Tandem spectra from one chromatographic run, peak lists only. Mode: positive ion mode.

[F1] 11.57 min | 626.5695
MZ	Abund
255.2306	465
256.2341	73
269.2475	814
270.2496	256
271.2503	51
283.2621	999
284.2673	353
285.2728	45
297.2772	264
308.2972	65
311.2938	71
623.5203	48
626.5687	286

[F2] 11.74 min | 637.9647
MZ	Abund
255.2320	97
256.2335	10
283.2632	999
284.2664	109
311.2933	87
312.2964	12

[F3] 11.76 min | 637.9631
MZ	Abund
255.2307	97
256.2339	15
283.2627	999
284.2655	101
311.2933	89
312.2969	13

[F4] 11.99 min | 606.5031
MZ	Abund
255.2318	174
282.2729	27
283.2624	999
311.2951	224
606.5051	73

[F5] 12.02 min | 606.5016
MZ	Abund
255.2301	190
283.2625	999
311.2929	189
604.6122	31

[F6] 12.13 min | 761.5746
MZ	Abund
759.5562	39
761.5762	999

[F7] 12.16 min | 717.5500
MZ	Abund
133.0878	17
283.2593	22
717.5484	999

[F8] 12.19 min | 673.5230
MZ	Abund
670.4984	19
673.5222	999

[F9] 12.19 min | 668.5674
MZ	Abund
133.0852	90
177.1108	66
281.2469	54
283.2635	999
284.2667	316
285.2677	38
309.2790	951
310.2837	290
311.2933	88
371.2238	40
651.5432	42
666.6042	322

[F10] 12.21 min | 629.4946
MZ	Abund
629.4942	999

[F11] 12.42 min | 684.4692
MZ	Abund
283.2616	107
284.2662	60
289.1617	56
297.2747	77
298.2793	37
309.2764	130
310.2801	87
333.1877	64
334.1905	38
377.2174	65
385.2538	38
421.2342	41
681.5607	39
681.6137	74
684.4697	999

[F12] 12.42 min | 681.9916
MZ	Abund
177.1110	110
283.2628	725
284.2673	202
295.2616	203
297.2760	616
298.2799	153
309.2790	999
310.2805	201
311.2924	261
323.2948	99
333.1888	225
377.2133	126
399.2690	100

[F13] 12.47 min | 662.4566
MZ	Abund
283.2616	72
289.1627	86
307.2601	50
309.2788	255
310.2782	56
311.2933	115
333.1871	110
334.1940	46
377.2186	59
662.4540	999

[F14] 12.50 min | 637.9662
MZ	Abund
102.0673	117
133.0855	175
177.1131	160
221.1353	87
283.2627	999
284.2661	146
289.1645	180
290.1664	123
309.2778	546
310.2852	145
311.2921	365
312.2937	147
333.1878	459
377.2173	224
385.2544	83
399.2725	91
419.2255	120
421.2392	102

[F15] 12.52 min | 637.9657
MZ	Abund
133.0851	146
281.2483	112
283.2628	999
284.2642	233
289.1641	263
309.2759	387
310.2784	135
311.2939	592
312.3008	117
333.1862	218
377.2148	166
603.4130	93

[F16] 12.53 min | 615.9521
MZ	Abund
177.1121	403
272.2010	295
289.1620	573
333.1895	999
377.2145	629
399.2677	320

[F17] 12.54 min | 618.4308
MZ	Abund
166.0896	23
289.1601	45
333.1890	83
377.2146	62
378.2201	19
385.2606	18
399.2731	18
419.2252	21
618.4312	999

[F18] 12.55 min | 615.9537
MZ	Abund
133.0862	455
169.1960	205
177.1112	561
221.1374	191
257.2505	249
289.1645	559
309.3214	249
333.1872	999
375.1950	284
377.2151	478
419.2288	473

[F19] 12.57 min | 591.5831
MZ	Abund
133.0842	21
142.9388	20
144.0751	20
281.2952	34
283.2634	87
284.2629	28
289.1618	27
309.3258	34
311.2968	81
333.1855	39
335.3377	35
377.2151	20
591.5822	999

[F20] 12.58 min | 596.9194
MZ	Abund
117.0888	42
289.1607	74
333.1899	87
377.2126	86
593.5847	38
596.9202	999

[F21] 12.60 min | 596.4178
MZ	Abund
117.0888	23
177.1112	19
289.1617	48
333.1890	98
377.2130	61
378.2135	18
399.2736	24
419.2275	24
421.2405	20
593.5828	41
594.5945	22
596.4169	999

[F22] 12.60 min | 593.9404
MZ	Abund
124.0826	36
133.0856	39
142.9377	95
177.1124	88
221.1393	53
281.2961	42
283.2651	85
284.2703	44
289.1628	69
294.2111	46
307.3140	46
311.2917	138
312.2987	37
333.1888	250
334.1920	44
335.3436	47
375.1954	39
377.2152	112
419.2309	51
591.5806	999

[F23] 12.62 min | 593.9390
MZ	Abund
142.9388	220
177.1137	45
283.2613	89
289.1607	45
307.3103	57
311.2919	132
333.1866	96
591.5807	999

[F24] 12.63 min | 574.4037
MZ	Abund
289.1614	63
333.1882	86
377.2125	86
574.4045	999

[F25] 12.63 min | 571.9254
MZ	Abund
144.0771	515
177.1158	365
289.1612	763
333.1862	922
334.1943	481
375.1987	484
377.2131	999
378.2176	325
419.2255	325
463.2519	438
569.3085	561

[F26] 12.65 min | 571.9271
MZ	Abund
133.0855	138
177.1130	139
188.1032	182
289.1620	229
331.1701	113
333.1884	999
375.2005	120
377.2168	426
419.2243	119
569.3193	132

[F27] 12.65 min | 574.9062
MZ	Abund
144.0717	37
289.1631	65
333.1887	59
375.1919	47
377.2123	81
419.2203	31
574.9070	999

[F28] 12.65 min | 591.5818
MZ	Abund
142.9374	223
283.2605	71
307.3128	46
311.2904	84
591.5796	999

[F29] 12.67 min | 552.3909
MZ	Abund
142.9385	234
289.1636	53
333.1893	67
377.2111	40
550.6260	172
552.3919	999

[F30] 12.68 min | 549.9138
MZ	Abund
133.0870	170
142.9371	999
289.1586	343
333.1890	505
341.2743	178
375.2018	173
377.2141	217
525.2910	173

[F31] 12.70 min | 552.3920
MZ	Abund
142.9385	387
289.1634	83
333.1873	144
377.2196	74
550.6284	173
552.3904	999

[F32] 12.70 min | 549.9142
MZ	Abund
133.0845	474
142.9383	999
177.1103	376
289.1645	483
333.1885	384
375.2010	239
377.2142	361
419.2221	256
421.2394	235
443.2979	227
525.2872	338

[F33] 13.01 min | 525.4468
MZ	Abund
250.2515	29
522.5948	284
523.4326	102
523.5989	254
525.4470	999

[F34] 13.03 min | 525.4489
MZ	Abund
250.2527	41
264.2662	38
268.2607	20
270.3168	20
298.3458	25
522.5965	322
523.4326	35
523.5990	227
525.4483	999

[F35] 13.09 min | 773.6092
MZ	Abund
772.5068	37
773.6091	999

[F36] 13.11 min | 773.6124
MZ	Abund
773.6127	999

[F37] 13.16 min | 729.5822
MZ	Abund
729.4992	16
729.5828	999

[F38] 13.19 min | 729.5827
MZ	Abund
729.5833	999

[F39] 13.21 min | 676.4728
MZ	Abund
133.0866	50
289.1627	71
333.1890	91
377.2159	115
676.4733	999

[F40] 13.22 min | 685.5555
MZ	Abund
311.2962	39
685.5579	999

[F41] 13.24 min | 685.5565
MZ	Abund
311.2944	16
685.5568	999

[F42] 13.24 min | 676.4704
MZ	Abund
169.1931	65
257.2465	89
289.1560	55
377.2166	57
676.4691	999

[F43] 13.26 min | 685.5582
MZ	Abund
683.5401	9
685.5582	999

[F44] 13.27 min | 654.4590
MZ	Abund
177.1124	70
289.1615	57
333.1882	82
377.2115	65
654.4602	999

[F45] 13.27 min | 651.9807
MZ	Abund
133.0863	528
177.1111	941
333.1891	999
334.1951	459
377.2124	614

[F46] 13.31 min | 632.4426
MZ	Abund
289.1558	48
333.1866	74
377.2109	38
378.2128	42
419.2155	43
632.4428	999

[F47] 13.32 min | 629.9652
MZ	Abund
133.0833	384
177.1083	693
289.1629	347
333.1846	999
377.2108	771
385.2551	303

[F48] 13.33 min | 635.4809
MZ	Abund
169.1939	77
177.1100	132
213.2210	51
257.2451	74
283.2607	999
284.2642	90
301.2689	48
311.2922	817
312.2952	100
371.3551	58
451.3631	137
495.3251	54
632.4407	390
632.9442	487
633.4459	237
633.9465	65
635.4814	193

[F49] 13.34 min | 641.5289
MZ	Abund
283.2618	172
284.2656	46
311.2924	173
312.2957	59
313.2973	6
638.6033	37
639.5123	12
639.6066	39
641.5298	999

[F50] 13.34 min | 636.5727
MZ	Abund
117.0934	46
133.0848	115
169.1929	74
177.1101	115
213.2202	102
239.1503	31
257.2453	140
265.1693	34
283.1740	47
283.2612	999
284.2648	92
311.2915	854
312.2953	142
407.3331	32
451.3586	91
632.9484	30
633.4520	62
633.9481	38
636.5728	154

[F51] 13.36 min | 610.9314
MZ	Abund
283.2624	69
289.1598	75
333.1874	49
377.2108	80
421.2381	51
610.9323	999

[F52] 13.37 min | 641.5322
MZ	Abund
283.2628	146
284.2668	48
285.2707	6
311.2937	168
312.2968	62
313.2994	12
638.6045	61
639.5169	14
639.6122	41
641.5325	999

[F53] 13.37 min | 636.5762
MZ	Abund
133.0847	86
169.1957	67
177.1117	84
213.2186	30
257.2480	50
283.2625	999
284.2665	154
301.2714	38
311.2944	897
312.2983	178
619.5455	32
636.5768	59

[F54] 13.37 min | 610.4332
MZ	Abund
283.2640	45
289.1584	39
333.1864	116
377.2165	50
607.4858	37
610.4337	999

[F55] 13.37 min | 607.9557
MZ	Abund
133.0863	835
144.0789	755
177.1130	664
221.1356	704
289.1613	999
333.1900	715
377.2134	715

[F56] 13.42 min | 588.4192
MZ	Abund
289.1613	58
333.1874	61
377.2092	88
421.2330	42
588.4180	999

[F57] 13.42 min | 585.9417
MZ	Abund
177.1118	977
289.1628	918
333.1870	765
377.2131	999

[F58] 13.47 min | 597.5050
MZ	Abund
595.4916	17
597.5051	999

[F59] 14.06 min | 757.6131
MZ	Abund
756.5116	55
757.6131	999

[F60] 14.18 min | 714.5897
MZ	Abund
711.5620	76
714.5894	999

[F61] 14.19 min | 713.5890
MZ	Abund
712.5050	34
713.5889	999

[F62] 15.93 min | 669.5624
MZ	Abund
283.2632	47
311.2936	136
312.2950	42
666.6324	56
667.5558	53
667.6331	44
669.5616	999

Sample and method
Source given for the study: Homo sapiens
MS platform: maXis
Preparation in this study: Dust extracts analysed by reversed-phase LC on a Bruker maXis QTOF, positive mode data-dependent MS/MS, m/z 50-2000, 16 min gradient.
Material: child mattress dust
Health: no asthma
Project: Mattress Dust
